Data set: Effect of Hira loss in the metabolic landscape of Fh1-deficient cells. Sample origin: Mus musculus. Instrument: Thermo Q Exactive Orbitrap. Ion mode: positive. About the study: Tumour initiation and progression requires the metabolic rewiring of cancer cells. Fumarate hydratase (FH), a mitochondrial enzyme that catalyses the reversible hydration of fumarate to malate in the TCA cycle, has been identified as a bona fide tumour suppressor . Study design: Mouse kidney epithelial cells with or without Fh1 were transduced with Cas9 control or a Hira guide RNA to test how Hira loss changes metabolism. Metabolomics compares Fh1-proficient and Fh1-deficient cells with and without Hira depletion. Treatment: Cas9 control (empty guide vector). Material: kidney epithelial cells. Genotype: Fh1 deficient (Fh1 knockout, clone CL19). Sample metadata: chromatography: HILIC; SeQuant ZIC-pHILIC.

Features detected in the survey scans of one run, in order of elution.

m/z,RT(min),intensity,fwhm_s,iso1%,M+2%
213.094,9.96,2.2e6,51,-,-
472.265,9.96,4.5e5,9,-,-
402.128,9.96,2.9e5,25,-,-
86.096,9.96,2.9e5,8,-,-
149.023,9.98,7.0e5,63,-,-
246.181,9.98,5.8e5,9,-,-
231.124,9.98,4.8e5,28,-,-
195.122,9.98,4.6e5,23,-,-
239.148,9.98,2.8e5,7,-,-
172.110,9.98,2.5e5,7,-,-
225.123,9.98,2.4e5,6,-,-
167.101,10.00,4.7e5,30,-,-
447.690,10.00,3.7e5,10,-,-
684.201,10.00,3.4e5,15,-,-
205.037,10.00,2.3e5,15,-,-
810.131,10.02,5.1e5,12,-,-
186.221,10.02,3.9e5,15,-,-
304.161,10.02,2.1e5,7,-,-
384.220,10.04,3.9e5,13,-,-
161.092,10.04,2.8e5,13,-,-
142.097,10.04,2.2e5,58,-,-
190.050,10.04,2.2e5,21,-,-
248.035,10.04,2.1e5,15,-,-
166.053,10.04,2.1e5,12,-,-
142.086,10.06,3.9e5,16,-,-
317.154,10.06,2.8e5,15,-,-
246.133,10.06,2.1e5,15,-,-
111.092,10.06,2.0e5,24,-,-
329.173,10.08,1.3e6,9,-,-
106.050,10.08,7.7e5,6,-,-
100.076,10.08,4.6e5,23,-,-
89.071,10.08,4.0e5,15,-,-
170.092,10.08,3.0e5,6,-,-
325.126,10.08,2.6e5,6,-,-
188.958,10.08,2.3e5,7,-,-
180.102,10.08,2.3e5,24,-,-
154.086,10.08,2.2e5,10,-,-
249.123,10.08,2.0e5,10,-,-
180.159,10.08,2.0e5,31,-,-
212.139,10.08,1.9e5,15,-,-
331.201,10.08,1.9e5,13,-,-
187.127,10.10,3.5e5,28,-,-
462.157,10.10,2.7e5,5,-,-
178.059,10.10,2.5e5,20,-,-
115.095,10.10,2.1e5,7,-,-
251.069,10.11,1.9e6,13,-,-
157.074,10.11,7.5e5,17,-,-
158.081,10.11,6.4e5,34,-,-
140.011,10.11,4.1e5,10,-,-
144.085,10.11,2.9e5,8,-,-
221.138,10.11,2.6e5,21,-,-
230.140,10.11,2.6e5,32,-,-
151.032,10.11,2.3e5,17,-,-
145.985,10.11,2.2e5,15,-,-
381.144,10.13,1.5e6,20,9,-
461.138,10.13,8.2e5,14,-,-
156.070,10.13,5.4e5,12,-,-
426.181,10.13,4.9e5,13,-,-
550.707,10.13,4.9e5,7,-,-
174.992,10.13,3.7e5,7,-,-
128.082,10.13,3.7e5,12,-,-
867.338,10.13,3.3e5,10,-,-
130.159,10.13,2.9e5,22,-,-
110.060,10.13,2.6e5,13,-,-
370.233,10.13,2.5e5,8,-,-
458.249,10.13,2.3e5,9,-,-
84.044,10.15,1.5e6,8,-,-
402.143,10.15,9.1e5,29,-,-
156.083,10.15,4.5e5,15,-,-
271.143,10.15,3.6e5,8,-,-
136.087,10.15,2.8e5,19,-,-
151.123,10.15,2.7e5,7,-,-
399.144,10.17,4.0e5,16,-,-
309.137,10.17,2.7e5,12,-,-
421.199,10.17,2.7e5,12,-,-
176.092,10.17,2.6e5,14,-,-
634.269,10.19,1.9e6,12,28,19
382.200,10.19,1.8e6,50,-,-
235.634,10.19,1.0e6,10,-,-
455.252,10.19,8.3e5,10,-,-
168.069,10.19,6.1e5,21,-,-
275.103,10.19,4.4e5,19,-,-
439.210,10.19,4.2e5,15,-,-
405.199,10.19,3.8e5,8,-,-
445.665,10.19,2.9e5,15,-,-
105.794,10.19,2.9e5,9,-,-
462.142,10.19,2.5e5,9,-,-
244.165,10.21,1.1e6,12,-,-
317.137,10.21,9.5e5,10,-,-
195.088,10.21,9.0e5,57,-,-
405.172,10.21,6.9e5,14,-,-
339.620,10.21,6.1e5,12,-,-
98.984,10.21,5.3e5,20,-,-
129.138,10.21,4.6e5,13,-,-
357.252,10.21,4.2e5,13,-,-
156.071,10.21,3.3e5,8,-,-
88.039,10.23,2.2e6,9,-,-
117.066,10.23,1.1e6,14,-,-
136.589,10.23,5.5e5,5,-,-
190.957,10.23,4.2e5,6,-,-
483.259,10.23,3.7e5,8,-,-
156.138,10.23,3.4e5,6,-,-
245.149,10.23,3.3e5,13,-,-
163.053,10.23,3.0e5,8,-,-
275.257,10.23,2.5e5,22,-,-
88.076,10.25,1.9e6,16,-,-
329.148,10.25,8.8e5,9,-,-
196.080,10.25,4.9e5,36,-,-
300.194,10.25,3.8e5,17,-,-
432.050,10.25,3.5e5,6,-,-
286.201,10.25,3.3e5,8,-,-
343.164,10.25,3.1e5,12,-,-
272.171,10.27,1.7e6,12,-,-
72.081,10.27,4.9e5,8,-,-
578.273,10.27,4.2e5,43,-,-
172.097,10.27,4.1e5,6,-,-
401.194,10.27,3.2e5,17,-,-
235.154,10.27,3.1e5,27,-,-
204.134,10.27,3.0e5,9,-,-
89.107,10.27,2.9e5,10,-,-
438.201,10.29,3.9e5,10,-,-
271.151,10.29,3.1e5,17,-,-
183.078,10.29,2.9e5,14,-,-
389.177,10.31,4.2e5,7,-,-
288.144,10.31,4.0e5,25,-,-
572.270,10.31,3.7e5,9,-,-
150.076,10.31,2.5e5,7,-,-
361.182,10.33,1.9e6,9,-,-
637.134,10.33,6.7e5,10,-,-
141.113,10.33,4.6e5,15,-,-
344.227,10.33,4.1e5,6,-,-
133.080,10.33,3.1e5,8,-,-
377.551,10.33,2.5e5,7,-,-
190.097,10.33,2.2e5,21,-,-
128.070,10.35,5.9e5,38,-,-
422.184,10.35,4.6e5,23,-,-
125.107,10.35,3.2e5,17,-,-
188.092,10.35,1.9e5,16,-,-
349.117,10.37,1.8e6,50,16,-
215.102,10.37,5.5e5,43,-,-
610.183,10.37,4.1e5,46,-,-
216.094,10.37,3.2e5,9,-,-
177.054,10.37,2.8e5,8,-,-
227.139,10.37,2.7e5,17,-,-
432.279,10.37,2.4e5,30,-,-
240.170,10.37,2.3e5,10,-,-
227.113,10.38,1.9e6,12,14,-
219.174,10.38,4.8e5,35,-,-
730.264,10.38,4.7e5,13,-,-
139.050,10.38,3.2e5,15,-,-
218.102,10.38,2.6e5,46,-,-
77.021,10.40,1.6e6,18,-,-
198.052,10.40,1.1e6,10,-,-
523.146,10.40,7.8e5,10,-,-
542.067,10.40,7.6e5,14,-,-
380.173,10.40,5.8e5,43,-,-
151.096,10.40,4.7e5,7,-,-
125.090,10.40,4.3e5,10,-,-
320.036,10.40,4.0e5,7,-,-
141.066,10.40,3.5e5,16,-,-
353.206,10.40,3.4e5,29,-,-
245.058,10.40,3.2e5,9,-,-
258.153,10.40,3.0e5,21,-,-
469.704,10.40,2.9e5,9,-,-
84.042,10.40,2.8e5,7,-,-
361.171,10.40,2.3e5,9,-,-
179.048,10.42,1.9e6,17,8,-
233.059,10.42,7.9e5,15,-,-
157.097,10.42,6.5e5,43,-,-
76.021,10.42,6.5e5,14,-,-
501.167,10.42,3.9e5,25,-,-
329.193,10.42,3.9e5,9,-,-
242.059,10.42,2.6e5,8,-,-
291.064,10.42,2.6e5,6,-,-
76.020,10.42,2.0e5,17,-,-
615.174,10.44,1.3e6,16,28,-
212.112,10.44,8.2e5,10,-,-
439.210,10.44,4.2e5,35,-,-
506.205,10.44,3.6e5,9,-,-
162.022,10.44,3.5e5,10,-,-
530.270,10.44,3.3e5,10,-,-
587.247,10.44,3.2e5,13,72,-
333.176,10.46,7.5e5,9,-,-
522.177,10.46,5.9e5,14,-,-
331.076,10.46,5.1e5,30,-,-
73.790,10.46,4.7e5,12,-,-
225.134,10.46,4.3e5,27,-,-
280.121,10.46,3.3e5,12,-,-
229.118,10.46,3.2e5,6,-,-
388.254,10.46,2.6e5,31,-,-
238.045,10.48,3.8e5,12,-,-
428.036,10.48,3.8e5,10,-,-
130.055,10.48,3.1e5,9,-,-
312.158,10.48,2.2e5,31,-,-
149.057,10.50,5.3e5,10,-,-
473.119,10.50,4.2e5,8,-,-
232.117,10.50,2.8e5,25,-,-
148.054,10.52,8.6e5,10,-,-
212.069,10.52,3.9e5,20,-,-
438.178,10.52,3.3e5,16,-,-
131.034,10.52,2.6e5,8,-,-
537.165,10.52,2.5e5,6,-,-
246.156,10.54,6.8e5,20,-,-
391.193,10.54,3.8e5,12,-,-
180.102,10.54,2.7e5,16,-,-
317.153,10.54,2.2e5,7,-,-
102.128,10.56,2.2e6,14,-,-
74.060,10.56,1.3e6,19,-,-
113.071,10.56,1.2e6,23,-,-
187.107,10.56,1.1e6,68,-,-
111.117,10.56,1.1e6,6,-,-
88.112,10.56,9.8e5,5,-,-
114.066,10.56,9.4e5,7,-,-
136.062,10.56,8.2e5,29,-,-
171.149,10.56,7.6e5,47,-,-
212.115,10.56,7.0e5,17,-,-
130.123,10.56,6.9e5,60,-,-
116.070,10.56,6.4e5,21,-,-
175.071,10.56,6.4e5,6,-,-
100.112,10.56,6.2e5,23,-,-
126.055,10.56,6.0e5,31,-,-
228.123,10.56,5.8e5,35,-,-
136.022,10.56,5.8e5,24,-,-
132.102,10.56,5.7e5,16,-,-
89.071,10.56,5.3e5,7,-,-
96.064,10.56,5.1e5,10,-,-
92.070,10.56,4.8e5,8,-,-
164.092,10.56,4.8e5,7,-,-
637.156,10.56,4.8e5,6,-,-
135.101,10.56,4.7e5,14,-,-
139.050,10.56,4.7e5,19,-,-
346.046,10.56,4.7e5,16,-,-
99.055,10.56,4.4e5,6,-,-
195.122,10.56,4.2e5,7,-,-
97.040,10.56,4.1e5,20,-,-
146.081,10.56,3.9e5,6,-,-
100.076,10.56,3.7e5,7,-,-
224.185,10.56,3.6e5,17,-,-
132.054,10.56,3.5e5,10,-,-
394.189,10.56,3.2e5,8,-,-
114.055,10.56,3.2e5,12,-,-
336.147,10.56,3.2e5,7,-,-
127.086,10.56,3.2e5,6,-,-
81.017,10.56,3.0e5,14,-,-
117.091,10.56,3.0e5,8,-,-
86.071,10.56,3.0e5,5,-,-
144.085,10.56,2.9e5,16,-,-
176.092,10.56,2.9e5,25,-,-
173.092,10.56,2.9e5,5,-,-
91.054,10.56,2.6e5,3,-,-
187.097,10.56,2.3e5,8,-,-
160.097,10.58,1.3e6,80,-,-
141.113,10.58,4.3e5,25,-,-
297.159,10.58,4.2e5,14,-,-
276.166,10.58,3.9e5,10,-,-
246.133,10.58,3.7e5,8,-,-
130.086,10.58,3.6e5,17,-,-
199.144,10.58,3.4e5,7,-,-
374.062,10.58,2.4e5,23,-,-
271.151,10.58,2.3e5,9,-,-
400.243,10.60,2.4e6,82,-,-
233.076,10.60,1.9e6,10,-,-
387.190,10.60,1.0e6,9,31,-
218.149,10.60,4.1e5,14,-,-
226.107,10.60,3.5e5,16,-,-
261.159,10.60,2.6e5,15,-,-
198.084,10.60,2.3e5,7,-,-
317.171,10.60,2.2e5,5,-,-
151.032,10.60,2.1e5,9,-,-
384.221,10.62,4.7e5,17,-,-
265.165,10.62,2.2e5,14,-,-
466.146,10.62,2.2e5,5,-,-
255.058,10.63,2.2e5,8,-,-
336.180,10.65,3.0e5,8,-,-
414.259,10.65,2.9e5,16,-,-
243.137,10.65,2.3e5,10,-,-
237.169,10.65,2.3e5,15,-,-
149.117,10.65,2.3e5,15,-,-
183.101,10.65,2.1e5,17,-,-
249.108,10.67,1.2e6,8,-,-
298.096,10.67,5.4e5,25,-,-
304.113,10.67,5.1e5,8,-,-
469.070,10.67,4.4e5,15,-,-
459.247,10.67,4.4e5,9,-,-
332.185,10.67,3.7e5,12,-,-
486.280,10.67,3.4e5,15,-,-
200.103,10.67,1.9e5,10,-,-
248.160,10.69,6.1e5,10,-,-
363.187,10.69,3.7e5,9,-,-
227.139,10.69,2.9e5,10,-,-
496.156,10.69,2.8e5,6,-,-
361.152,10.69,2.4e5,13,-,-
385.196,10.69,2.3e5,6,-,-
230.140,10.69,1.9e5,16,-,-
79.021,10.71,2.1e6,9,-,-
263.087,10.71,1.3e6,8,16,-
190.107,10.71,1.3e6,43,-,-
212.112,10.71,7.4e5,10,-,-
365.206,10.71,6.5e5,45,-,-
142.086,10.71,4.8e5,38,-,-
275.103,10.71,3.9e5,9,-,-
169.097,10.71,3.2e5,14,-,-
156.138,10.71,3.2e5,12,-,-
244.118,10.71,3.2e5,10,-,-
145.133,10.71,2.8e5,10,-,-
317.154,10.71,2.8e5,9,-,-
138.066,10.71,2.7e5,7,-,-
139.015,10.71,2.1e5,10,-,-
126.074,10.71,2.0e5,9,-,-
137.115,10.71,2.0e5,10,-,-
358.049,10.71,1.9e5,17,-,-
541.160,10.73,1.4e6,35,24,-
306.129,10.73,1.3e6,8,-,-
576.192,10.73,1.3e6,13,21,-
239.138,10.73,1.2e6,66,16,-
98.983,10.73,5.5e5,15,-,-
236.073,10.73,4.6e5,23,-,-
141.066,10.73,4.1e5,19,-,-
405.199,10.73,3.6e5,12,-,-
372.065,10.73,2.8e5,10,-,-
163.060,10.73,2.6e5,12,-,-
200.173,10.73,2.4e5,7,-,-
212.014,10.73,2.3e5,19,-,-
229.118,10.73,2.0e5,13,-,-
120.081,10.73,1.9e5,21,-,-
429.237,10.73,1.9e5,8,-,-
365.105,10.75,1.9e6,13,17,-
212.117,10.75,6.4e5,10,-,-
212.075,10.75,5.4e5,19,-,-
212.069,10.75,3.8e5,12,-,-
433.203,10.75,3.0e5,7,-,-
198.113,10.75,2.9e5,17,-,-
399.144,10.75,2.5e5,15,-,-
331.201,10.75,2.5e5,9,-,-
235.154,10.75,2.3e5,17,-,-
299.161,10.75,2.2e5,60,-,-
446.185,10.75,2.2e5,9,-,-
145.985,10.75,2.2e5,5,-,-
221.138,10.75,2.2e5,7,-,-
139.018,10.75,2.1e5,23,-,-
432.068,10.75,1.9e5,8,-,-
162.076,10.77,2.3e6,9,-,-
325.112,10.77,6.0e5,20,-,-
162.043,10.77,3.2e5,13,-,-
412.112,10.77,3.0e5,9,-,-
91.054,10.77,2.9e5,8,-,-
275.258,10.77,2.5e5,14,-,-
145.097,10.77,2.4e5,16,-,-
122.081,10.77,2.3e5,8,-,-
155.081,10.77,2.2e5,13,-,-
134.045,10.79,1.4e6,10,-,-
168.113,10.79,3.8e5,14,-,-
174.992,10.79,3.2e5,10,-,-
166.086,10.79,2.8e5,8,-,-
102.091,10.79,2.8e5,14,-,-
149.071,10.79,2.2e5,20,-,-
158.165,10.79,1.9e5,15,-,-
360.150,10.81,1.2e6,30,-,-
213.123,10.81,8.2e5,67,-,-
279.159,10.81,6.9e5,29,-,-
178.122,10.81,6.0e5,69,-,-
144.065,10.81,5.7e5,13,-,-
383.203,10.81,3.6e5,14,-,-
88.039,10.81,2.9e5,6,-,-
132.065,10.81,2.7e5,10,-,-
343.123,10.83,1.1e6,17,-,-
505.221,10.83,3.1e5,14,-,-
204.087,10.83,2.0e5,8,-,-
109.076,10.85,3.9e5,25,-,-
275.052,10.85,3.7e5,7,-,-
239.148,10.85,1.9e5,21,-,-
125.000,10.87,1.8e6,6,-,-
98.983,10.87,1.3e6,9,-,-
198.123,10.87,4.5e5,21,-,-
531.136,10.87,4.4e5,15,-,-
306.075,10.87,3.3e5,22,-,-
474.141,10.89,5.0e5,7,-,-
222.029,10.89,4.7e5,8,-,-
491.156,10.90,1.8e6,31,26,-
184.089,10.90,1.2e6,30,-,-
339.107,10.90,7.5e5,23,-,-
71.072,10.90,4.7e5,6,-,-
188.958,10.90,2.4e5,20,-,-
242.077,10.92,8.4e5,9,-,-
86.095,10.92,6.2e5,7,-,-
80.972,10.92,2.9e5,8,-,-
263.049,10.94,1.2e6,27,-,-
166.026,10.94,6.4e5,34,-,-
161.092,10.94,3.1e5,31,-,-
345.106,10.94,2.8e5,8,-,-
184.059,10.96,2.0e6,14,-,-
98.983,10.96,1.4e6,6,-,-
513.139,10.96,6.4e5,14,-,-
313.175,10.96,6.0e5,8,-,-
630.411,10.96,2.3e5,14,-,-
91.783,10.98,6.8e5,19,-,-
140.011,11.00,6.7e5,14,-,-
86.096,11.00,6.3e5,7,-,-
86.096,11.00,5.6e5,21,-,-
768.120,11.00,2.7e5,14,-,-
